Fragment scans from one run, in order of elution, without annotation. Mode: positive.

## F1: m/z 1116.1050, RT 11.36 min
[569.379] 100
[570.380] 38
[226.948] 15
[457.253] 10
[430.911] 8
[566.888] 6
[571.380] 5
[458.256] 4

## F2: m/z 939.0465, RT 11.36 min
[226.949] 100
[522.594] 85
[523.596] 57
[569.375] 20
[566.879] 18
[158.958] 18
[634.868] 17
[770.844] 16
[362.922] 16
[702.865] 15
[253.870] 15
[531.244] 13
[521.773] 11
[373.138] 11
[430.916] 11
[441.297] 11
[870.556] 11
[460.254] 10
[570.388] 10
[270.978] 9
[309.079] 9
[498.903] 9
[575.326] 9
[299.708] 9
[374.708] 9
[607.250] 9
[573.227] 8
[225.746] 8
[235.120] 8
[242.927] 8
[254.873] 8
[802.800] 8
[297.112] 8
[906.860] 8
[322.240] 8
[463.903] 8

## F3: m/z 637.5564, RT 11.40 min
[569.376] 100
[570.379] 46
[430.911] 26
[226.950] 25
[362.921] 21
[158.962] 14
[345.128] 8
[498.892] 8
[294.938] 7
[200.950] 7
[130.045] 6
[431.916] 6
[192.785] 5
[319.726] 5
[572.458] 5
[330.777] 5
[336.951] 5
[388.851] 5
[227.955] 5
[132.988] 4
[430.322] 4
[152.098] 4
[552.261] 4
[634.877] 4
[494.413] 4
[504.425] 4
[558.856] 4

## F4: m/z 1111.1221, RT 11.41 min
[569.378] 100
[570.380] 20
[226.950] 18
[430.909] 6
[457.254] 6
[571.382] 5
[566.885] 5
[838.837] 5
[362.923] 5
[906.822] 4

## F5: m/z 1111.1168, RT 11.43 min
[569.379] 100
[570.380] 30
[430.909] 26
[566.883] 15
[226.947] 11
[838.835] 10
[158.960] 8
[974.812] 7
[571.383] 6
[498.888] 6
[906.815] 6
[702.857] 5
[457.244] 4
[782.765] 4
[1060.417] 4
[634.868] 4

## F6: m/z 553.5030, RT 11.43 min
[497.276] 100
[498.278] 25
[226.946] 15
[499.273] 15
[441.296] 11
[508.536] 9
[550.698] 7
[441.208] 7
[458.782] 6
[236.232] 6
[497.094] 6
[124.118] 6
[216.923] 6
[260.888] 5
[352.789] 5
[550.660] 5
[511.949] 5
[550.952] 5
[430.916] 5
[386.871] 5
[184.890] 5
[352.888] 5
[509.763] 5
[550.607] 5
[146.112] 4
[282.316] 4
[509.546] 4
[551.522] 4
[372.135] 4
[441.391] 4
[135.054] 4
[155.067] 4
[292.301] 4
[551.624] 4

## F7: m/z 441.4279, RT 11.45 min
[438.499] 100
[439.505] 65
[315.154] 19
[226.948] 9
[371.157] 9
[339.852] 6
[401.929] 6
[265.816] 6
[439.218] 6
[282.152] 6
[414.430] 6
[314.777] 6
[306.258] 5
[392.958] 5
[394.831] 5
[237.138] 5
[304.971] 5
[369.111] 5
[399.217] 5
[408.725] 5
[124.835] 5
[130.081] 5
[272.809] 5
[308.960] 5
[313.704] 5
[333.261] 5
[371.954] 5
[422.852] 5
[262.888] 5
[320.028] 5
[352.833] 5
[361.310] 5
[314.752] 4

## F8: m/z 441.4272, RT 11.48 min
[438.501] 100
[439.505] 48
[226.946] 7
[371.159] 6
[243.946] 6
[439.263] 4

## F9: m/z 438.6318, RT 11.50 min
[315.156] 100
[374.162] 62
[196.823] 60
[319.800] 57
[372.160] 56
[424.827] 56
[132.986] 55
[308.061] 55
[332.255] 52
[326.879] 48
[371.161] 48
[320.184] 47
[147.897] 46
[253.873] 46
[275.177] 46
[406.210] 46
[436.990] 46
[214.250] 45
[323.143] 44
[333.283] 44
[399.046] 44
[400.801] 44
[299.775] 43
[373.044] 43
[289.838] 42
[301.180] 42
[436.174] 42
[391.256] 41
[399.292] 41

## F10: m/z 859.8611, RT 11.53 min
[441.296] 100
[442.305] 62
[226.952] 42
[438.504] 16
[583.887] 14
[728.784] 12
[857.790] 11
[442.225] 11
[645.616] 10
[362.925] 10
[490.807] 10
[158.963] 9
[440.967] 9
[577.235] 9
[600.841] 9
[216.924] 9
[430.897] 9
[847.826] 9
[857.176] 9
[352.798] 8
[382.821] 8
[498.900] 8
[857.698] 8
[71.975] 8
[254.094] 8
[525.109] 8
[739.192] 8
[276.949] 8
[311.265] 8
[312.273] 8
[392.306] 8
[586.241] 8
[725.474] 8
[311.922] 7
[360.130] 7
[366.888] 7

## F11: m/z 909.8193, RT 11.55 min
[226.949] 100
[494.563] 58
[362.923] 46
[631.251] 34
[634.875] 26
[430.910] 26
[702.857] 25
[770.850] 24
[537.224] 23
[632.258] 22
[495.569] 21
[587.258] 20
[498.903] 19
[555.238] 18
[703.865] 17
[581.211] 14
[158.962] 13
[566.889] 13
[635.886] 11
[582.214] 11
[570.392] 11
[569.379] 10
[441.297] 10
[613.238] 9
[516.242] 9
[906.531] 9
[499.908] 8
[771.839] 8
[437.170] 8
[431.912] 8
[320.854] 8
[496.560] 8
[838.836] 8
[569.247] 7
[513.221] 7
[607.300] 7

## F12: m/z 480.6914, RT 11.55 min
[441.293] 100
[442.298] 21
[282.316] 20
[347.008] 17
[478.315] 17
[306.130] 15
[366.067] 15
[464.504] 15
[325.837] 14
[469.830] 14
[268.302] 14
[478.841] 13
[256.263] 13
[226.252] 12
[188.909] 12
[197.210] 12
[342.304] 11
[256.299] 11
[354.894] 11
[214.249] 11
[351.874] 11
[369.192] 11
[379.098] 11
[315.170] 10
[346.285] 10
[413.266] 10
[477.325] 9

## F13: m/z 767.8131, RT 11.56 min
[226.949] 100
[498.899] 68
[362.922] 42
[430.912] 36
[158.962] 30
[634.871] 28
[765.497] 24
[566.881] 22
[750.573] 22
[749.555] 18
[703.854] 14
[765.547] 13
[764.507] 12
[751.398] 11
[487.411] 10
[399.242] 10
[510.811] 9
[539.364] 9
[305.288] 9
[611.481] 9
[499.893] 9
[765.602] 9
[455.204] 9
[700.894] 8
[704.751] 8
[227.964] 8
[551.387] 8
[200.958] 8
[702.860] 8
[656.164] 8
[176.969] 7
[285.139] 7
[434.892] 7
[637.879] 7
[358.144] 7
[432.927] 7

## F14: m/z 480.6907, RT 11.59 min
[441.296] 100
[442.297] 32
[226.947] 13
[256.303] 13
[363.695] 13
[129.123] 11
[275.047] 11
[407.786] 11
[242.284] 11
[107.081] 10
[228.269] 10
[456.990] 10
[281.137] 10
[399.071] 9
[429.151] 9
[445.185] 9

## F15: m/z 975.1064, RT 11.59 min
[226.949] 100
[362.924] 37
[838.832] 22
[430.910] 21
[158.963] 18
[294.936] 15
[466.532] 14
[770.847] 14
[931.542] 13
[90.978] 13
[702.859] 13
[632.302] 9
[569.388] 9
[634.870] 9
[771.858] 9
[540.890] 9
[441.296] 8
[364.926] 8
[499.904] 8
[703.892] 8
[702.772] 8
[260.914] 8
[355.033] 8
[388.852] 8
[723.628] 8
[468.551] 8
[559.508] 8
[321.130] 7
[486.788] 7
[593.213] 7
[472.906] 7
[555.235] 7
[589.390] 7
[906.816] 7
[170.872] 7
[442.309] 7

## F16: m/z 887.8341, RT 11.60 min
[609.271] 100
[591.260] 51
[610.276] 50
[549.249] 19
[550.254] 17
[608.268] 17
[611.272] 12
[592.264] 9
[226.950] 8
[531.238] 7
[536.238] 7
[548.242] 7
[158.964] 6
[559.232] 5
[537.253] 5
[515.247] 4
[869.581] 4

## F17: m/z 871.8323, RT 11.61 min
[593.278] 100
[592.267] 51
[594.280] 51
[533.255] 49
[226.951] 36
[534.258] 35
[362.925] 15
[595.283] 11
[498.897] 10
[702.876] 10
[158.965] 9
[565.277] 9
[430.918] 8
[869.537] 8
[566.889] 7
[867.557] 7
[531.239] 7
[215.151] 6
[596.282] 6
[567.910] 6
[559.541] 6
[635.893] 6
[428.892] 6
[502.145] 6
[634.876] 6
[227.949] 5
[421.885] 5
[270.986] 5
[411.150] 5
[516.908] 5
[535.273] 5
[294.942] 5
[381.778] 5
[508.530] 5
[736.850] 5
[792.735] 5

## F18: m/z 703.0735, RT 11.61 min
[226.950] 100
[430.915] 93
[158.963] 70
[362.926] 52
[566.898] 49
[498.901] 36
[569.381] 29
[431.923] 23
[227.957] 16
[570.387] 13
[228.979] 12
[585.744] 11
[363.930] 11
[701.540] 11
[699.476] 11
[294.942] 10
[297.875] 10
[551.338] 10
[320.857] 10
[329.286] 10
[661.055] 10
[699.601] 10
[184.888] 9
[296.942] 9
[301.210] 9
[432.919] 9
[516.225] 9
[364.921] 9
[292.180] 9
[379.909] 9
[371.158] 9
[372.210] 9
[538.131] 9
[457.260] 9
[494.991] 9
[634.823] 9

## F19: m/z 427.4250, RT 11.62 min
[226.950] 100
[158.963] 21
[205.009] 7
[425.396] 7
[366.381] 7
[292.973] 7
[325.361] 6
[221.023] 6
[424.399] 6
[424.487] 6
[392.354] 6
[425.363] 6
[176.113] 6
[425.141] 6
[311.286] 6
[362.927] 6
[357.153] 5

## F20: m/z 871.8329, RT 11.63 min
[593.275] 100
[226.949] 63
[594.279] 58
[592.271] 54
[533.254] 40
[534.255] 29
[362.926] 16
[430.919] 13
[595.281] 13
[158.961] 12
[498.897] 12
[702.861] 11
[566.896] 10
[533.506] 8
[535.255] 8
[506.266] 8
[869.509] 8
[591.266] 7
[592.838] 7
[242.921] 7
[592.774] 7
[535.323] 6
[551.249] 6
[461.217] 6
[546.325] 6
[227.950] 6
[294.949] 6
[330.196] 6
[253.095] 6
[495.580] 6
[508.544] 6
[869.673] 6
[316.257] 5
[427.389] 5
[452.551] 5
[803.722] 5

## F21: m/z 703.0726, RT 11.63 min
[226.950] 100
[430.913] 67
[362.927] 36
[158.963] 29
[566.885] 29
[498.903] 25
[569.378] 18
[227.950] 17
[570.379] 14
[669.479] 11
[189.158] 9
[294.934] 9
[345.141] 8
[634.880] 8
[394.031] 8
[698.983] 8
[228.961] 7
[670.973] 7
[160.970] 7
[656.498] 7
[703.080] 7
[284.287] 7
[312.294] 7
[669.973] 7
[162.940] 7
[428.975] 7
[432.908] 7
[176.972] 6
[499.909] 6
[498.584] 6
[90.971] 6
[190.129] 6
[364.224] 6
[434.682] 6
[466.533] 6
[434.890] 6

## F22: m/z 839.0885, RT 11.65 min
[226.949] 100
[430.911] 60
[702.864] 50
[566.887] 46
[634.876] 31
[498.905] 27
[294.937] 21
[703.857] 17
[362.926] 12
[770.857] 12
[567.894] 10
[158.959] 9
[771.864] 8
[441.295] 7
[227.959] 7
[569.380] 7
[418.726] 5
[158.986] 5
[805.131] 5
[363.930] 5
[427.799] 5
[635.885] 4
[756.513] 4
[506.319] 4
[286.809] 4
[837.562] 4
[137.111] 4

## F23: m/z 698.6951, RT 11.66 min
[226.949] 100
[430.911] 42
[566.885] 35
[158.959] 32
[498.901] 26
[362.921] 17
[696.536] 12
[226.854] 12
[582.707] 12
[185.820] 10
[286.900] 10
[352.902] 10
[653.013] 10
[123.038] 10
[563.828] 9
[531.842] 9
[677.488] 9
[156.987] 9
[505.808] 9
[278.175] 9
[649.331] 9
[279.691] 8
[354.901] 8
[422.874] 8
[695.531] 8
[311.295] 8
[530.525] 8
[632.917] 8
[695.727] 8
[565.081] 7
[630.931] 7
[226.761] 7
[611.378] 7
[669.461] 7
[336.975] 7
[419.263] 7

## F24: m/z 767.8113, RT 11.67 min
[226.951] 100
[498.898] 53
[430.913] 42
[566.886] 32
[362.925] 21
[158.966] 20
[702.864] 14
[539.377] 14
[634.879] 11
[765.501] 11
[749.568] 10
[499.910] 10
[751.594] 9
[764.626] 9
[652.499] 9
[211.149] 8
[226.854] 8
[420.826] 8
[541.380] 8
[610.507] 8
[431.912] 8
[242.930] 8
[294.933] 8
[179.168] 7
[216.914] 7
[444.856] 7
[174.976] 7
[286.900] 7
[664.506] 7
[752.036] 7
[301.185] 7
[227.956] 7
[366.315] 7
[481.109] 7
[540.375] 7
[522.597] 6

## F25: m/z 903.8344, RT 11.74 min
[226.950] 100
[362.925] 39
[631.254] 26
[702.870] 26
[634.887] 25
[566.892] 24
[158.964] 22
[555.238] 22
[430.916] 21
[770.851] 20
[625.294] 18
[520.247] 17
[581.276] 17
[538.250] 15
[537.241] 14
[498.901] 14
[606.281] 13
[493.258] 13
[519.234] 12
[565.271] 12
[661.302] 12
[539.269] 11
[703.875] 11
[228.958] 11
[581.211] 11
[632.274] 11
[515.263] 10
[613.237] 10
[474.177] 10
[311.303] 9
[563.270] 9
[593.273] 9
[869.621] 9
[364.923] 9
[859.801] 9
[185.037] 9

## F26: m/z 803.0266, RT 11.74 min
[226.950] 100
[430.911] 41
[498.903] 39
[362.930] 38
[158.964] 29
[294.937] 22
[441.297] 17
[566.879] 16
[569.387] 15
[349.286] 13
[227.954] 12
[332.163] 12
[222.966] 12
[522.580] 11
[146.114] 11
[432.919] 11
[326.824] 10
[499.981] 10
[153.053] 10
[420.897] 10
[534.196] 10
[500.912] 10
[634.879] 10
[666.830] 9
[364.927] 9
[517.293] 9
[559.674] 9
[352.828] 9
[410.307] 9
[629.474] 9
[770.976] 9
[644.130] 9
[753.568] 9
[770.846] 9
[281.308] 8
[431.914] 8

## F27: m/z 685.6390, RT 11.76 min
[226.953] 100
[243.173] 41
[619.536] 37
[158.964] 33
[548.830] 33
[200.959] 31
[234.880] 30
[264.150] 30
[389.956] 29
[194.084] 29
[268.094] 27
[359.812] 27
[527.450] 27
[582.362] 27
[634.868] 26
[182.961] 25
[243.940] 25
[362.935] 25
[441.291] 25
[378.889] 25
[636.725] 25
[376.136] 24
[520.838] 24
[628.630] 24
[631.047] 24
[671.529] 24
[426.324] 23
[472.812] 23
[654.490] 23
[620.536] 20
[430.916] 20
[683.431] 16

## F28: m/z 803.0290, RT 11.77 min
[226.951] 100
[362.925] 31
[430.918] 28
[498.903] 24
[146.116] 15
[294.934] 14
[570.383] 13
[566.882] 12
[216.920] 12
[441.287] 11
[158.963] 11
[569.373] 10
[227.952] 10
[128.954] 9
[431.918] 9
[508.559] 9
[136.116] 9
[137.107] 9
[365.874] 8
[479.300] 8
[702.871] 8
[224.239] 8
[265.961] 7
[298.339] 7
[667.826] 7
[670.849] 7
[420.884] 7
[801.495] 7
[210.843] 7
[499.909] 7
[363.942] 6
[315.149] 6
[634.877] 6
[768.479] 6
[243.943] 6
[687.446] 6

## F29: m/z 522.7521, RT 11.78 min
[520.425] 100
[520.580] 62
[320.858] 47
[298.275] 42
[270.314] 35
[388.854] 33
[226.954] 32
[519.559] 25
[158.962] 20
[271.321] 20
[519.445] 19
[520.831] 18
[456.838] 18

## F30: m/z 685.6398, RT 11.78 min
[226.955] 100
[569.365] 93
[214.152] 54
[320.866] 51
[362.950] 51
[342.793] 50
[353.256] 50
[182.088] 49
[263.126] 49
[366.904] 49
[284.185] 46
[447.901] 46
[189.051] 43
[330.234] 43
[485.246] 43
[362.916] 42
[210.111] 41
[540.504] 41
[216.843] 40
[352.837] 38
[476.422] 38
[481.217] 38
[504.876] 38
[570.382] 36
[515.894] 32
[550.488] 32
[158.962] 28
[430.909] 27

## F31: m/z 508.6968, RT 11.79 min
[441.292] 100
[256.259] 87
[506.564] 65
[439.148] 62
[116.111] 46
[355.249] 45
[223.172] 40
[172.172] 39
[226.952] 39
[326.674] 39
[290.816] 38
[430.908] 37
[460.283] 37
[505.502] 37
[472.434] 35
[494.731] 35
[260.811] 34
[284.291] 34
[381.663] 34
[426.815] 34
[254.270] 33
[312.929] 31
[466.500] 31
[464.507] 30
[505.346] 30
[506.342] 30
[306.893] 29

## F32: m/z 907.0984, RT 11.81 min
[631.250] 100
[430.910] 80
[226.949] 80
[362.923] 73
[904.568] 60
[632.246] 52
[903.559] 50
[634.873] 38
[770.845] 36
[905.576] 36
[498.897] 34
[520.248] 34
[838.831] 31
[519.230] 27
[294.936] 26
[566.881] 24
[364.925] 22
[626.261] 21
[702.868] 19
[494.551] 18
[613.231] 18
[158.957] 17
[537.218] 15
[555.240] 15
[114.917] 15
[424.010] 15
[886.549] 15
[158.977] 14
[891.635] 14
[587.282] 14
[492.546] 13
[100.873] 13
[432.921] 13
[683.481] 13
[635.902] 13
[362.881] 12

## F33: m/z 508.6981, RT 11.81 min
[442.299] 100
[441.289] 59
[256.263] 49
[506.554] 37
[342.085] 33
[416.393] 33
[242.287] 31
[505.000] 31
[277.185] 30
[187.186] 29
[268.298] 28
[226.950] 28
[506.280] 27
[284.292] 25
[270.317] 25
[469.224] 25
[306.895] 24
[439.872] 24
[296.329] 24
[270.270] 23
[307.799] 23
[469.789] 23
[471.775] 23
[298.915] 22
[506.423] 22
[301.204] 21
[240.265] 21
[352.111] 21
[293.168] 18

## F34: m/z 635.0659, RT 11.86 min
[362.926] 100
[430.909] 93
[226.949] 89
[158.962] 73
[569.380] 42
[498.904] 21
[633.415] 20
[364.931] 11
[185.925] 11
[567.874] 11
[408.311] 11
[615.497] 10
[574.543] 9
[570.380] 9
[294.939] 9
[560.772] 9
[432.926] 9
[376.864] 8
[596.512] 8
[598.408] 8
[345.131] 8
[350.192] 8
[443.307] 8
[565.287] 8
[254.282] 8
[592.446] 7
[282.848] 7
[402.301] 7
[433.887] 7
[227.952] 7
[282.299] 7
[327.333] 7
[283.253] 7
[601.427] 7
[633.466] 7
[311.293] 6

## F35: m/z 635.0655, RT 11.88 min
[226.948] 100
[362.926] 83
[430.908] 63
[158.963] 59
[569.384] 34
[431.912] 20
[633.422] 18
[498.901] 14
[294.937] 13
[633.522] 12
[363.923] 11
[185.103] 10
[472.359] 10
[342.697] 9
[570.374] 9
[228.959] 8
[487.335] 8
[148.011] 8
[227.955] 8
[327.242] 8
[632.441] 8
[230.927] 8
[483.533] 8
[287.718] 7
[432.916] 7
[492.754] 7
[567.631] 7
[207.041] 7
[227.982] 7
[245.149] 7
[408.894] 7
[170.063] 7
[434.936] 7
[441.323] 7
[364.301] 7
[374.299] 7

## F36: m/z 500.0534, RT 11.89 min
[226.949] 100
[158.962] 34
[362.920] 19
[497.453] 14
[287.256] 14
[286.246] 11
[184.887] 9
[294.934] 9
[498.448] 7
[106.873] 6
[496.447] 6
[228.954] 6
[496.596] 6
[268.937] 5
[133.083] 5
[333.970] 5
[364.924] 5
[279.114] 5
[296.936] 5
[497.580] 5
[219.214] 5
[298.970] 5
[443.826] 5
[463.285] 5
[496.822] 5
[363.952] 4
[430.902] 4
[468.810] 4
[320.859] 4
[480.370] 4

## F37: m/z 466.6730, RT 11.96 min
[226.948] 100
[158.963] 33
[373.021] 25
[464.786] 25
[464.511] 23
[261.058] 22
[449.012] 22
[157.044] 22
[454.078] 22
[229.053] 21
[362.927] 21
[463.731] 20
[228.950] 19
[370.995] 19
[365.042] 19
[149.016] 18
[404.127] 18
[463.795] 18
[270.310] 18
[264.931] 17
[265.975] 17
[296.995] 17
[354.266] 17
[412.937] 17
[456.843] 17
[392.256] 16
[451.799] 16
[107.048] 16
[324.394] 16
[275.161] 15
[385.181] 15
[431.300] 15

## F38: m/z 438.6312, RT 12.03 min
[422.317] 100
[272.202] 87
[371.206] 84
[384.901] 82
[331.002] 80
[387.161] 78
[301.174] 76
[322.862] 75
[216.920] 73
[315.145] 65
[184.882] 64

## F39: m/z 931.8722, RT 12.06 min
[226.949] 100
[566.288] 74
[565.279] 65
[653.298] 61
[362.923] 39
[388.847] 32
[158.963] 32
[498.905] 31
[567.278] 31
[844.581] 29
[607.255] 26
[579.267] 23
[594.274] 23
[430.918] 22
[927.725] 22
[728.782] 21
[593.276] 20
[352.887] 19
[566.883] 19
[571.385] 19
[845.588] 18
[354.892] 18
[569.376] 18
[659.298] 18
[830.589] 18
[864.778] 17
[440.117] 17
[392.135] 16
[441.303] 16
[344.211] 16
[799.559] 16
[521.378] 16
[660.802] 16
[624.846] 16
[651.878] 15
[454.313] 15

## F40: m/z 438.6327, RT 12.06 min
[371.151] 100
[319.726] 73
[232.897] 72
[369.410] 70
[214.259] 64
[368.164] 64
[396.479] 64
[270.311] 61
[305.163] 61
[372.162] 55

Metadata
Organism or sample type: Cyanobacteria
Mass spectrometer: maXis
Preparation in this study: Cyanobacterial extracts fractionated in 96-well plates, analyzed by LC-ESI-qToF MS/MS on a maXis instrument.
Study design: A library of chromatographic fractions from cyanobacteria collections was profiled by LC-MS/MS for molecular networking and natural product discovery. Runs are plate-well fractions plus DMSO and solvent blanks; no treatment comparison is designed.
Sample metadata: method: LC-ESI-qToF MS/MS, maXis
Study: Cyanobacteria
